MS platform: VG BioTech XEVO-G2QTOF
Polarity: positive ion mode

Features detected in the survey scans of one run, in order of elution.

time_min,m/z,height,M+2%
2.98,370.104,3.3e2,-
2.98,595.169,4.9e2,-
2.98,169.977,4.1e2,-
2.99,353.085,6.7e2,-
2.99,691.194,3.7e2,-
2.99,179.033,4.0e2,-
3.00,710.196,4.0e2,-
3.00,594.252,4.2e2,-
3.01,169.973,4.2e2,-
3.01,128.950,5.4e2,-
3.01,710.212,4.2e2,-
3.01,130.969,4.2e2,-
3.02,110.019,4.7e2,-
3.02,169.978,3.6e2,-
3.03,130.158,5.7e2,-
3.03,186.956,4.1e2,-
3.03,710.210,4.2e2,-
3.03,707.168,3.9e2,-
3.03,182.983,3.3e2,-
3.03,691.187,5.8e2,-
3.03,149.074,5.8e2,-
3.03,709.179,6.1e2,-
3.03,261.127,4.4e2,-
3.03,128.951,3.9e2,-
3.03,627.144,3.5e2,-
3.04,190.053,3.7e2,-
3.04,238.053,3.7e2,-
3.04,149.076,4.6e2,-
3.04,707.171,4.1e2,-
3.05,354.094,6.8e2,-
3.05,691.192,4.5e2,-
3.05,601.100,4.2e2,-
3.05,374.080,3.6e2,-
3.05,551.114,4.6e2,-
3.05,454.020,4.5e2,-
3.05,728.157,3.8e2,-
3.05,551.626,4.6e2,-
3.05,762.116,5.6e2,-
3.05,394.068,5.3e2,-
3.05,728.668,3.8e2,-
3.05,561.100,3.8e2,-
3.06,707.183,5.4e2,-
3.06,145.064,4.9e2,-
3.06,601.078,3.9e2,-
3.06,728.678,4.9e2,-
3.06,191.069,3.1e2,-
3.06,736.660,8.1e2,-
3.06,764.116,3.1e2,-
3.06,914.207,3.1e2,-
3.06,709.209,4.6e2,-
3.06,377.087,4.4e2,-
3.06,1115.219,3.4e2,-
3.06,763.123,8.1e2,-
3.06,543.633,6.7e2,-
3.07,1118.223,4.5e2,-
3.07,358.110,3.5e2,-
3.07,179.033,7.2e2,-
3.07,1118.201,4.2e2,-
3.07,499.129,3.1e2,-
3.07,135.045,6.9e2,-
3.07,401.157,5.2e2,-
3.07,190.042,3.2e2,-
3.07,601.085,4.7e2,-
3.07,515.114,7.4e2,-
3.07,175.149,7.2e2,-
3.07,561.610,3.9e2,-
3.08,763.143,4.3e2,-
3.08,558.614,7.3e2,-
3.08,913.210,7.3e2,-
3.08,338.097,4.6e2,-
3.08,736.174,7.5e2,-
3.08,135.043,6.0e2,-
3.08,551.128,8.8e2,-
3.08,737.162,8.8e2,-
3.08,1116.228,5.7e2,-
3.08,913.187,3.5e2,-
3.08,1114.195,3.4e2,-
3.08,558.604,7.9e2,-
3.09,551.121,7.6e2,-
3.09,558.621,5.6e2,-
3.09,544.126,4.2e2,-
3.09,735.142,3.2e2,-
3.09,764.128,3.3e2,-
3.09,737.171,5.7e2,-
3.09,358.110,4.3e2,-
3.09,578.248,3.8e2,-
3.09,1115.193,3.4e2,-
3.10,551.631,6.8e2,-
3.10,913.726,4.9e2,-
3.10,190.051,5.2e2,-
3.10,601.082,4.8e2,-
3.10,731.178,4.0e2,-
3.10,558.128,5.4e2,-
3.10,401.158,5.4e2,-
3.10,913.224,3.9e2,-
3.10,913.192,3.9e2,-
3.10,135.040,3.2e2,-
3.11,354.096,8.1e2,-
3.11,736.669,8.0e2,-
3.11,558.112,7.2e2,-
